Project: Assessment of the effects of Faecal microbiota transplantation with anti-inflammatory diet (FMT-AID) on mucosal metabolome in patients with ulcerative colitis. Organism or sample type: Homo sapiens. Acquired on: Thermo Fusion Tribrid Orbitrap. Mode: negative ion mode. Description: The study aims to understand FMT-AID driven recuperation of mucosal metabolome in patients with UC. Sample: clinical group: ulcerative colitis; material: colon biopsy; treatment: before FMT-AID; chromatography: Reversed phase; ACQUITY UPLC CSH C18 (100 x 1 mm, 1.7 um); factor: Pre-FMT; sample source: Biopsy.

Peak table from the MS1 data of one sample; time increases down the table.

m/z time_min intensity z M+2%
112.004 0.14 7.7e3 - -
91.002 0.17 2.9e4 - -
174.933 0.17 1.3e4 - -
152.083 0.17 6.8e3 - -
322.887 0.23 2.7e4 - -
328.904 0.23 2.6e4 - -
182.900 0.23 6.7e3 - -
129.936 0.26 9.3e4 - -
316.887 0.26 7.4e3 - -
205.933 0.26 7.3e3 - -
171.932 0.26 7.1e3 - -
260.916 0.29 5.2e4 - -
163.897 0.29 3.1e4 - -
119.907 0.29 1.9e4 - -
174.926 0.29 1.6e4 - -
130.936 0.29 1.3e4 - -
287.906 0.29 8.9e3 - -
357.873 0.29 8.0e3 - -
458.862 0.29 7.8e3 - -
314.874 0.29 7.4e3 - -
99.926 0.32 4.5e4 - -
262.912 0.32 2.5e4 - -
369.861 0.32 2.2e4 - -
424.818 0.32 2.2e4 - -
237.908 0.32 1.6e4 - -
390.874 0.32 1.5e4 - -
324.882 0.32 1.3e4 - -
154.975 0.32 1.3e4 - -
324.859 0.32 1.2e4 - -
385.868 0.32 1.1e4 - -
443.866 0.32 1.0e4 - -
165.894 0.32 9.5e3 - -
278.853 0.32 9.1e3 - -
150.934 0.32 8.7e3 - -
396.891 0.32 8.4e3 - -
201.906 0.32 7.6e3 - -
150.916 0.32 7.1e3 - -
488.829 0.32 6.8e3 - -
353.896 0.35 4.8e4 - -
91.013 0.35 4.0e4 - -
291.884 0.35 2.3e4 - -
375.878 0.35 2.1e4 - -
329.839 0.35 1.8e4 - -
348.859 0.35 1.8e4 - -
359.853 0.35 1.7e4 - -
311.852 0.35 1.6e4 - -
257.857 0.35 1.2e4 - -
194.906 0.35 1.2e4 - -
104.929 0.35 1.2e4 - -
247.924 0.35 9.7e3 - -
427.859 0.35 9.2e3 - -
283.929 0.35 9.0e3 - -
224.921 0.35 8.4e3 - -
340.860 0.35 8.0e3 - -
343.906 0.35 7.7e3 - -
455.821 0.35 7.5e3 - -
445.832 0.35 7.2e3 - -
352.854 0.38 6.7e4 - -
261.851 0.38 5.9e4 1 -
184.916 0.38 4.9e4 - -
236.930 0.38 4.6e4 - -
291.865 0.38 3.3e4 - -
102.933 0.38 2.6e4 - -
420.841 0.38 2.4e4 - -
311.834 0.38 2.2e4 - -
237.930 0.38 1.8e4 - -
490.818 0.38 1.5e4 - -
325.901 0.38 1.5e4 - -
143.935 0.38 1.5e4 - -
218.854 0.38 1.3e4 - -
116.926 0.38 1.2e4 - -
241.892 0.38 1.1e4 - -
213.888 0.38 1.1e4 - -
492.806 0.38 1.0e4 - -
114.934 0.41 9.0e4 - -
146.923 0.41 8.5e4 - -
303.914 0.41 8.0e4 - -
241.883 0.41 6.2e4 - -
118.927 0.41 5.3e4 - -
257.914 0.41 5.3e4 - -
309.857 0.41 4.3e4 - -
205.936 0.41 4.2e4 - -
371.901 0.41 4.1e4 - -
91.005 0.41 3.8e4 - -
356.831 0.41 3.3e4 - -
309.870 0.41 2.0e4 - -
377.844 0.41 1.6e4 - -
403.879 0.41 1.2e4 - -
117.936 0.41 8.9e3 - -
193.932 0.41 8.8e3 - -
209.919 0.41 8.0e3 - -
266.873 0.41 7.6e3 - -
235.933 0.41 7.1e3 - -
194.046 0.41 6.7e3 - -
160.935 0.44 9.0e4 - -
91.005 0.44 3.4e4 - -
101.934 0.44 2.8e4 - -
209.927 0.44 2.7e4 - -
159.939 0.44 2.5e4 - -
236.927 0.44 2.1e4 - -
